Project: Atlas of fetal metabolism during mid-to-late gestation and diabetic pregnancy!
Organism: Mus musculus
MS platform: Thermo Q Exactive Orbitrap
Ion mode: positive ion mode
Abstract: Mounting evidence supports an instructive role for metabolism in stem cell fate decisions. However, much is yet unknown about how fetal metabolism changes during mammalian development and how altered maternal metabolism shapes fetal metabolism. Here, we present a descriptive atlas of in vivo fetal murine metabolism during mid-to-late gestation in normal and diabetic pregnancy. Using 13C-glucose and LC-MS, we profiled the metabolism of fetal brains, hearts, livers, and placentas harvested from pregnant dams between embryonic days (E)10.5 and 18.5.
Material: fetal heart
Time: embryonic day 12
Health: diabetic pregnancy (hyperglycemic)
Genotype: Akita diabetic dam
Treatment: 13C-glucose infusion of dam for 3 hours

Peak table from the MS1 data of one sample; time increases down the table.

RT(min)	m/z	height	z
24.76	244.932	4.5e3	-
24.76	170.081	3.8e3	-
24.82	205.143	4.5e3	-
24.82	245.210	3.8e3	-
24.82	409.243	3.5e3	-
24.94	161.117	3.8e3	-
25.00	209.059	4.4e3	-
25.00	215.138	3.9e3	-
25.00	258.278	3.5e3	-
25.07	212.176	4.4e4	-
25.07	171.053	6.5e3	-
25.07	195.137	4.4e3	-
25.07	344.033	4.1e3	-
25.07	199.096	4.0e3	-
25.07	232.190	3.8e3	-
25.07	140.070	3.8e3	-
25.07	596.289	3.7e3	-
25.07	211.096	3.4e3	-
25.13	201.148	4.5e3	-
25.19	171.105	6.4e3	-
25.19	171.105	6.2e3	-
25.19	416.026	5.8e3	-
25.19	239.128	5.4e3	-
25.19	251.127	4.5e3	-
25.19	177.085	4.1e3	-
25.19	264.252	4.0e3	-
25.24	309.180	4.2e3	-
25.24	192.138	3.8e3	-
25.31	91.054	5.3e3	-
25.31	226.159	4.0e3	-
25.36	230.247	4.8e4	1
25.36	212.136	1.1e4	-
25.36	323.169	5.3e3	-
25.36	247.226	5.0e3	-
25.36	209.153	4.8e3	-
25.36	184.965	4.5e3	-
25.36	226.122	4.4e3	-
25.36	211.067	4.0e3	-
25.36	155.081	3.8e3	-
25.42	231.158	4.3e3	-
25.48	212.130	3.0e4	-
25.48	116.107	4.4e3	-
25.48	185.128	4.1e3	-
25.54	171.120	7.8e3	-
25.54	341.217	6.0e3	-
25.54	299.159	4.4e3	-
25.54	380.335	4.3e3	-
25.54	257.098	4.1e3	-
25.54	452.393	4.1e3	-
25.54	244.932	3.8e3	-
25.59	193.143	4.8e3	-
25.65	468.388	3.9e3	-
25.71	304.299	1.4e4	-
25.71	177.085	4.9e3	-
25.71	241.144	4.5e3	-
25.71	167.081	4.3e3	-
25.71	199.132	3.8e3	-
25.77	421.320	4.7e3	-
25.83	215.102	4.4e3	-
25.89	212.127	3.7e4	-
25.89	171.120	7.6e3	-
25.89	234.170	4.6e3	-
25.89	316.067	4.4e3	-
25.89	215.157	4.0e3	-
25.89	154.990	4.0e3	-
25.95	202.216	2.5e4	-
25.95	212.073	1.1e4	-
25.95	180.113	4.6e3	-
25.95	240.135	4.1e3	-
25.95	179.106	4.1e3	-
25.95	129.091	4.0e3	-
25.95	324.143	3.6e3	-
26.01	212.011	3.2e4	-
26.01	171.053	7.7e3	-
26.01	194.154	7.2e3	-
26.01	171.105	7.0e3	-
26.01	298.273	4.9e3	-
26.01	278.083	4.4e3	-
26.01	388.341	3.5e3	-
26.06	171.087	1.0e4	-
26.06	228.268	8.4e3	-
26.12	490.978	5.9e3	-
26.12	492.976	4.2e3	-
26.12	119.085	3.6e3	-
26.18	280.153	4.2e3	-
26.18	190.116	3.9e3	-
26.24	273.143	4.0e3	-
26.24	157.133	4.0e3	-
26.30	171.120	8.3e3	-
26.30	144.080	4.9e3	-
26.30	211.067	4.5e3	-
26.30	296.257	4.3e3	-
26.30	456.019	3.9e3	-
26.36	452.393	4.5e3	-
26.36	285.180	4.1e3	-
26.42	212.013	3.1e4	-
26.42	171.105	6.2e3	-
26.42	141.065	4.4e3	-
26.42	199.096	4.1e3	-
26.42	570.455	4.1e3	-
26.42	196.133	4.1e3	-
26.47	212.117	9.9e3	-
26.47	185.128	4.7e3	-
26.47	138.091	4.5e3	-
26.47	421.199	4.1e3	-
26.47	161.117	4.1e3	-
26.47	238.199	3.8e3	-
26.53	219.195	5.0e3	-
26.53	468.387	4.9e3	-
26.53	225.184	4.3e3	-
26.53	380.335	4.3e3	-
26.59	171.172	1.2e4	-
26.59	200.237	7.7e3	-
26.59	213.195	5.0e3	-
26.65	212.111	6.6e3	-
26.65	194.129	4.1e3	-
26.70	214.216	7.7e3	-
26.70	89.071	4.7e3	-
26.70	241.144	4.2e3	-
26.76	186.221	3.8e4	1
26.76	158.190	3.1e4	-
26.76	234.064	5.5e3	-
26.76	129.066	5.1e3	-
26.81	91.055	4.3e3	-
26.81	140.070	4.3e3	-
26.88	212.175	2.8e4	-
26.88	134.081	4.3e3	-
26.88	315.148	4.1e3	-
26.88	211.096	3.8e3	-
26.93	212.135	1.5e4	-
26.93	331.185	4.2e3	-
26.99	199.096	4.6e3	-
27.05	212.015	2.3e4	-
27.05	212.115	9.9e3	-
27.05	212.121	5.8e3	-
27.05	177.085	5.2e3	-
27.05	126.074	4.1e3	-
27.05	260.148	4.0e3	-
27.17	361.174	4.1e3	-
27.22	212.060	4.2e4	-
27.22	245.210	4.5e3	-
27.22	193.158	3.7e3	-
27.34	212.176	3.7e4	-
27.34	231.158	4.7e3	-
27.34	252.206	4.5e3	-
27.40	234.171	4.9e3	-
27.40	232.190	4.4e3	-
27.46	143.070	4.0e3	-
27.46	122.096	4.0e3	-
27.46	110.060	3.9e3	-
27.51	159.065	4.4e3	-
27.57	225.184	5.3e3	-
27.63	371.314	4.5e3	-
